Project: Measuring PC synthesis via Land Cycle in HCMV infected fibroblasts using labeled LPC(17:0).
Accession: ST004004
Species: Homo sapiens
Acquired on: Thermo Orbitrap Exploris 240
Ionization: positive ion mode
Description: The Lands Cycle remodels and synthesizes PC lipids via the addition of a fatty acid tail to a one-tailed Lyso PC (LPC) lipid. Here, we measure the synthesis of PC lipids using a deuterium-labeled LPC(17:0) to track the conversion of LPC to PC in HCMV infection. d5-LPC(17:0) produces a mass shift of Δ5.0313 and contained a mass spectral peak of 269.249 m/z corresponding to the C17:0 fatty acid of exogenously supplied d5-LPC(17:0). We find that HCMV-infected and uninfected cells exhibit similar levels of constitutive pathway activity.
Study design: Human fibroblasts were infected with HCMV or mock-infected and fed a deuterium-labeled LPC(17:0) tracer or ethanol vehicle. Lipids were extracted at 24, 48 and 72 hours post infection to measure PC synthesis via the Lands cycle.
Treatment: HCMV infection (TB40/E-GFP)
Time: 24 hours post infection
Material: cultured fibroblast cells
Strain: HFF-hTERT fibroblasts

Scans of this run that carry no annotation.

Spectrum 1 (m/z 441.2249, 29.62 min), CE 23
93.0172 4
202.0777 16
441.2243 100

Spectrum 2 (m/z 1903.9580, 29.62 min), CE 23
158.6898 25
158.8878 27
187.5758 24
202.0778 100
277.9244 27
309.0927 23
463.3594 29
640.0623 24
999.0089 26
1060.8860 25
1086.2180 34

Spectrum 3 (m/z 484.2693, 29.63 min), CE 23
88.0480 23
131.8725 18
148.8251 20
202.0782 100
258.0060 22
484.2759 25

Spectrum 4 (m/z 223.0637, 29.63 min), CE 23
57.9972 9
66.0517 10
107.0870 10
170.0717 9
202.0777 51
203.0837 16
223.0635 100

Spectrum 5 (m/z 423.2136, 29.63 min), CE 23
66.9383 8
202.0780 34
235.8869 7
297.1168 8
423.2136 100

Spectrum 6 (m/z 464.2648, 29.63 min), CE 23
170.0883 24
180.0633 22
202.0780 100
203.0846 26
416.8221 20

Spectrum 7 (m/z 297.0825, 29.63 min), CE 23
88.9782 24
153.8631 23
202.0779 100

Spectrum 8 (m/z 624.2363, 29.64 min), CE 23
109.9018 25
202.0779 100
221.0848 40
263.8070 26
278.2148 29
295.1030 39
337.9971 25
369.1231 31
583.0402 22
591.7894 24

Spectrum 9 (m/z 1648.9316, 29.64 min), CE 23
157.4708 16
171.0625 15
202.0779 100
424.1805 18
503.8538 20
541.6514 15
679.4207 16
770.6327 20
1130.8169 16
1310.3921 19

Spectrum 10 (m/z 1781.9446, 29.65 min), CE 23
153.2826 14
202.0776 100
283.3023 15
381.7840 18
661.4031 17
874.2269 15
875.8157 16
1108.7671 16
1236.9464 15
1238.1093 19
1651.3871 18
1750.7456 20

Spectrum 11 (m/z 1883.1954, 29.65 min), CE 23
158.7720 22
202.0779 100
206.6691 22
223.7523 21
237.8838 21
251.1397 25
400.0428 21
441.3887 22
512.4062 22
729.0125 27
853.3354 25
1451.6227 27

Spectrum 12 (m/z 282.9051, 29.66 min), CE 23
50.0160 21
108.0023 21
202.0775 100
220.8994 21

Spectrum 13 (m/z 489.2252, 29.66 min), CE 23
142.0525 5
202.0778 35
203.0813 11
237.0245 6
297.7148 6
337.0539 5
489.2252 100

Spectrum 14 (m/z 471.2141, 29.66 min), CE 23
91.9410 18
91.9489 16
202.0780 83
395.3629 19
471.2135 100

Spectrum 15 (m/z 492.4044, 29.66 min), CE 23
79.0383 22
83.0264 20
83.8678 22
105.0768 21
120.9162 21
202.0782 100
248.7672 20
346.3216 19

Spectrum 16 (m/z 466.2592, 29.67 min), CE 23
51.9398 19
61.9735 17
62.9539 20
202.0773 100
365.4417 21
438.0476 22

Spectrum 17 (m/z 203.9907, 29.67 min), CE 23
53.9087 13
103.1349 12
202.0778 51
203.9907 100

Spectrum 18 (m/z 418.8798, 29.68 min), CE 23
61.9003 19
78.9563 23
93.0799 22
202.0775 100
203.0832 20
350.8919 27

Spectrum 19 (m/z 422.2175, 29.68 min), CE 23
80.0247 14
151.1798 12
202.0775 100
267.2805 15
389.9215 14

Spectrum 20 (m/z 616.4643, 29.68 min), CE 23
78.0875 25
121.0023 31
146.9789 26
170.8797 30
196.7779 31
202.0779 100
214.1707 30
225.0080 30
458.5413 30
562.0715 28

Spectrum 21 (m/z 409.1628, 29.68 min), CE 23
124.9373 22
197.0057 21
202.0779 97
246.7725 20
409.1616 100

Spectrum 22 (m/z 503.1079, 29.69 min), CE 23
55.8956 17
133.9357 18
149.0450 37
167.0558 21
202.0779 100
268.0394 20
281.0518 19
286.8532 19
299.0610 78
359.0294 29
415.0357 49
422.6783 19

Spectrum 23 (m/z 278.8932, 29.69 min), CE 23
58.9143 16
62.8849 16
69.9139 16
202.0777 100
241.8192 17
257.2436 17

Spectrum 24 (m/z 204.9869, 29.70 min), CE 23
52.0740 10
66.0285 9
71.8807 11
88.9780 17
128.0126 8
179.0529 9
202.0775 57
204.9869 100

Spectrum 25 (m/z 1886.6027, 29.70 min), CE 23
202.0778 100
203.0827 31
240.4297 25
251.4117 24
445.4980 26
733.4406 31
806.0123 26
817.2490 25
1103.6267 28
1174.0699 34

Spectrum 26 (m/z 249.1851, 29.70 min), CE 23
53.2417 16
60.3366 18
63.3344 18
65.1229 18
115.4671 17
115.5787 19
141.4081 17
196.9131 17
202.0774 100
249.1847 65

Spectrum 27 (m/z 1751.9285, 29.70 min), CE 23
197.1647 33
202.0782 100
210.1017 27
221.4715 32
224.3241 27
367.4501 30
487.9711 29
888.5890 29

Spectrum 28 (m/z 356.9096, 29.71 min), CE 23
91.0573 26
170.1345 23
192.1108 22
202.0776 100
287.0064 59

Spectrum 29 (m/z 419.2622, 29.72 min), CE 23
67.9757 21
96.8595 18
124.0782 20
160.0013 20
202.0779 100

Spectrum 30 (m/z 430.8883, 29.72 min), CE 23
86.9107 21
141.0824 22
176.8394 21
202.0777 100
203.0854 31
301.8748 21
361.0269 57

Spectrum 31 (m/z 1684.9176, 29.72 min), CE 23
202.0781 100
203.0827 42
203.3416 33
244.7208 33
905.2594 35
1492.6824 38

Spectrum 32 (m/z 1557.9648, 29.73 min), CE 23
159.5261 16
172.1221 18
202.0776 100
233.2140 22
279.5626 19
301.7830 20
556.0448 19
563.5964 19
1202.1466 18
1297.9148 21
1413.1444 20
1448.0306 20

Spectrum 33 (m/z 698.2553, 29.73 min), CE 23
80.9476 26
135.1073 22
202.0778 100
221.0848 36
225.0417 24
239.0955 55
295.1029 71
299.0614 34
369.1222 99
504.4732 26
522.0959 23
607.0497 26
666.3333 24

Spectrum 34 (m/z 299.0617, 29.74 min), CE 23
87.9576 24
202.0777 100
243.8337 28
299.0613 60

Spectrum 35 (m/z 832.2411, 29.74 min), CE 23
188.9627 13
202.0780 47
239.0949 21
281.0508 12
299.0618 33
300.0633 14
349.7807 13
355.0696 100
356.0712 59
365.8544 12
414.3652 15
416.0350 19
429.0887 13
718.5525 13

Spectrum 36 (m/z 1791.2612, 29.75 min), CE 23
193.7143 21
202.0782 100
355.8619 21
393.5140 22
408.5581 21
598.9720 24
1166.0480 26
1406.7681 24
1711.6471 24

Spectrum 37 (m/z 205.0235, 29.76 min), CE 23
50.0009 10
88.9177 10
88.9781 14
179.9401 12
202.0779 46
205.0229 100

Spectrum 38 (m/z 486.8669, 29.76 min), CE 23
66.9963 25
116.0293 23
202.0777 100
256.0175 26
309.9727 25

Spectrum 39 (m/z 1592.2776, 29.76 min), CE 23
171.7889 25
172.8057 23
202.0778 100
336.3301 28
368.4330 31
737.0750 27
822.3445 25
823.6262 31
945.0593 34

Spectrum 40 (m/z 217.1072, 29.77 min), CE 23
155.0702 29
161.1128 11
202.0777 66
217.1066 100

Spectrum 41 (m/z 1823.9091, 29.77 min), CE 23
202.0780 100
207.2942 24
214.6598 27
244.5260 26
247.9917 29
342.0135 29
416.0618 26
424.8698 29
941.7498 26
1225.0436 27
1506.6234 34
1672.2317 28

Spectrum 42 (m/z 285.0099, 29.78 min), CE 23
65.0869 17
90.8890 16
167.9488 16
202.0773 100

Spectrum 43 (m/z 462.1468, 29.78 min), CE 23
56.0711 21
104.9511 23
146.1412 25
166.9218 29
170.1152 21
202.0776 100
213.7588 26
319.3467 20
422.5016 26

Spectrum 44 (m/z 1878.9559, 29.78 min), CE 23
152.4231 26
202.0773 100
1004.2197 28
1064.6322 29

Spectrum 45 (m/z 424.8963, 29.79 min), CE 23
78.0101 18
116.1213 19
202.0783 100
299.2102 17
332.1697 18
341.9746 19

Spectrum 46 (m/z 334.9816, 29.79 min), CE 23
88.9782 33
180.9953 25
202.0777 100
205.0233 73
214.8315 27
268.2425 26

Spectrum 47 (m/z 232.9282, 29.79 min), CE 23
146.1276 17
183.0864 18
202.0778 100
203.0849 28

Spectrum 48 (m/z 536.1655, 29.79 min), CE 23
82.0742 15
84.0004 15
202.0777 100
214.7896 16
237.9253 16
280.0950 14
281.0508 21
299.0616 90
415.0375 30
503.1062 22

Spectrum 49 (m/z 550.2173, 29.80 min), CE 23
202.0781 100
240.7494 23
251.2625 21
367.1696 23
512.2175 22

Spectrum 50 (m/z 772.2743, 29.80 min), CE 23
80.9479 57
107.9668 32
161.1052 32
193.2376 29
202.0780 100
203.0827 27
203.8913 27
221.0848 41
355.7983 34
369.1220 46
465.3295 30
528.6680 37
569.6434 34
721.6531 31

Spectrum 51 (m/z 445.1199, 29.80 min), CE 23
55.9790 15
65.0542 17
149.0444 15
189.1350 14
191.1903 14
193.8324 14
202.0772 100
205.9787 15
232.1514 15
359.0286 48

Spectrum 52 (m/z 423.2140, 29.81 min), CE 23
180.9281 7
202.0777 45
203.0822 10
423.2146 100

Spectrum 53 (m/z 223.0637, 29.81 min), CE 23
86.9082 10
94.0348 13
104.9947 13
125.1434 11
202.0777 56
202.1759 13
203.0841 11
223.0634 100

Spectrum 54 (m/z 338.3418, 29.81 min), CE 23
55.9892 14
59.0189 14
88.0613 14
88.9781 24
200.8630 14
202.0772 100
203.0830 18
338.3413 47

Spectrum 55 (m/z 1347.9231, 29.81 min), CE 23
199.1572 17
202.0776 100
220.0235 19
1026.9139 20
1239.5862 21

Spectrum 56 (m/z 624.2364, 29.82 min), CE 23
86.9967 20
88.0775 17
126.8891 22
177.7820 19
185.8480 21
202.0776 100
239.0945 34
269.9281 20
295.1033 33
315.0076 23
330.9853 19
350.7625 18

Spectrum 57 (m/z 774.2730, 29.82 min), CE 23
110.1402 23
115.9588 22
133.1433 24
134.1229 22
202.0780 100
304.1988 21
481.1765 24
751.2736 25
768.9356 23

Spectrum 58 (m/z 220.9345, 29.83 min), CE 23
64.9509 16
83.9782 18
90.9766 100
172.2181 18
202.0779 98
203.1425 18

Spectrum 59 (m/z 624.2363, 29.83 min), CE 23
72.0127 18
184.8438 26
202.0773 100
286.0715 19
309.2686 19
376.3043 18
384.6810 18
490.5306 18
495.7877 21
594.3884 22

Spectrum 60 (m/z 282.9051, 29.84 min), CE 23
67.0484 21
82.8849 22
84.0552 20
202.0780 100
221.0033 21
222.9304 24

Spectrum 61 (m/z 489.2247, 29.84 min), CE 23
57.9747 6
108.9450 6
140.9227 6
202.0777 29
418.9943 9
489.2242 100

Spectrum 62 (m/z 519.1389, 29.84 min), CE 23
76.9759 16
80.9482 16
111.1138 15
175.8221 19
202.0773 100
242.9296 16
248.8453 17
293.7576 16
299.0620 38
359.0308 17
415.0378 25

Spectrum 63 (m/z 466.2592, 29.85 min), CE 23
51.0101 33
160.9264 34
165.8367 34
202.0779 100
203.0846 37
243.2546 40
398.2999 35
435.3211 43

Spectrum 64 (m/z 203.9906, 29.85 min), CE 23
89.0666 15
133.0964 12
135.9759 14
177.0613 13
202.0779 89
203.9906 100

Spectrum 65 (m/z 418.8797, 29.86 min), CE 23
109.0927 16
161.0132 18
202.0775 100
203.0821 24
234.0555 18

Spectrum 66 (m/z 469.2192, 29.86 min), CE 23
76.9410 20
95.9997 18
105.9301 18
121.9714 22
143.9670 20
202.0773 89
242.2353 20
469.2195 100

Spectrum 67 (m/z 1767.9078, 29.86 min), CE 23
158.2040 22
168.4308 26
198.5188 23
198.8530 23
202.0778 100
248.9207 22
262.6252 27
273.2385 21
289.4345 23
316.6498 22
528.8468 26
1092.1115 29

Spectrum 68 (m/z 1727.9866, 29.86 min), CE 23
164.9966 23
171.9249 27
198.8656 26
202.0780 100
266.8453 24
268.3921 26
439.7848 23
893.6399 29
1070.5411 26

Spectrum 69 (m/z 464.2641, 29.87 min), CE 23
59.0225 17
80.9504 21
87.9651 22
170.9143 21
202.0781 100
207.1355 19

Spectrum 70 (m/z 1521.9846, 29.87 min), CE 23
184.8884 20
202.0781 100
265.4060 18
491.2277 18
1076.8765 18
1521.9631 86

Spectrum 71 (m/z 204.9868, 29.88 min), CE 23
88.9782 12
158.8868 11
202.0779 54
204.9869 100

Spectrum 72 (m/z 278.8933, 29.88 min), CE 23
95.9309 16
181.9680 17
202.0777 100
259.2942 19
268.0929 17

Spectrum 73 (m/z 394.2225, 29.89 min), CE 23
55.9335 20
63.8915 20
90.0935 18
160.8446 19
202.0778 100
203.0818 22

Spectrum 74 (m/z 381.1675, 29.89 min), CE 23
90.9148 5
165.9910 5
202.0780 31
381.1668 100

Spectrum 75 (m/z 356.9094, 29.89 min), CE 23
57.0201 19
64.0355 21
88.0077 19
196.7806 21
202.0776 100
303.2117 22

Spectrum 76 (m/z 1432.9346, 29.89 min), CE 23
152.1669 35
202.0779 100
329.2648 26
352.2416 28
774.1971 28
931.5630 32
1115.7679 27

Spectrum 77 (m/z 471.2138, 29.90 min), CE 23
69.9171 16
95.9716 14
100.9663 15
164.1115 15
202.0773 77
280.8438 19
322.0283 16
471.2144 100

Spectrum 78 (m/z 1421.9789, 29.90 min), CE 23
193.9685 26
200.8978 26
202.0779 100
214.0551 32
214.2696 29
284.1914 29
1421.9796 76

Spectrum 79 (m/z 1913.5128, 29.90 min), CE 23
154.5140 29
202.0780 100
221.0051 22
226.0346 24
246.9033 28
327.7952 26
329.4902 29
357.6848 31
419.4668 26
500.7913 26
512.6945 37
1517.3551 35

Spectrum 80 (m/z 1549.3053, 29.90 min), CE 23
161.0678 28
202.0782 100
262.8331 30
453.4857 28
554.4852 28
820.6802 32
888.4185 35
926.1396 33
1148.3138 34
1304.4918 31

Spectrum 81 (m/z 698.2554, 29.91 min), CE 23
89.9223 18
138.9187 19
202.0659 22
202.0771 100
221.0845 53
233.9707 22
239.0948 46
286.8852 22
295.1018 44
369.1227 53
622.3131 24
637.7154 25

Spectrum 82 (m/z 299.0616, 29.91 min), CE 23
112.0932 16
136.9446 15
197.8602 16
202.0776 100
225.1284 26
299.0618 47

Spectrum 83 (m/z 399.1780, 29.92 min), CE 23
202.0776 10
202.9440 2
344.1935 2
399.1776 100

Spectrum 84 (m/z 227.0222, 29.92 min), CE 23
62.0201 16
104.9746 15
121.9236 16
181.8494 16
202.0776 100

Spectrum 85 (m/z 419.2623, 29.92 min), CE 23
202.0780 100
271.1917 21
282.9061 26
298.1161 19

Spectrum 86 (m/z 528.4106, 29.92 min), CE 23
63.0640 17
103.1362 19
195.2144 17
202.0776 100
385.2065 18
390.7168 21
423.8385 17

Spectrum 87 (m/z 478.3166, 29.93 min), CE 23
55.0530 26
100.0900 26
101.1206 23
126.1354 26
140.8967 28
202.0777 100
202.7690 27
236.1395 26
246.7187 25

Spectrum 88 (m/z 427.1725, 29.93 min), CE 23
63.9733 13
94.9123 16
202.0779 51
399.1265 14
408.4660 14
427.1731 100

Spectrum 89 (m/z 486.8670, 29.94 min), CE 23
60.0036 17
77.8787 19
163.9226 16
202.0776 100
312.1527 17
470.7109 18

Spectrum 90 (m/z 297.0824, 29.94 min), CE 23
70.9574 21
85.9649 23
202.0782 100
203.0831 26

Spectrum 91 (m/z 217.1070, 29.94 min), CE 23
155.0703 38
168.8303 17
177.1473 17
202.0775 89
217.1066 100
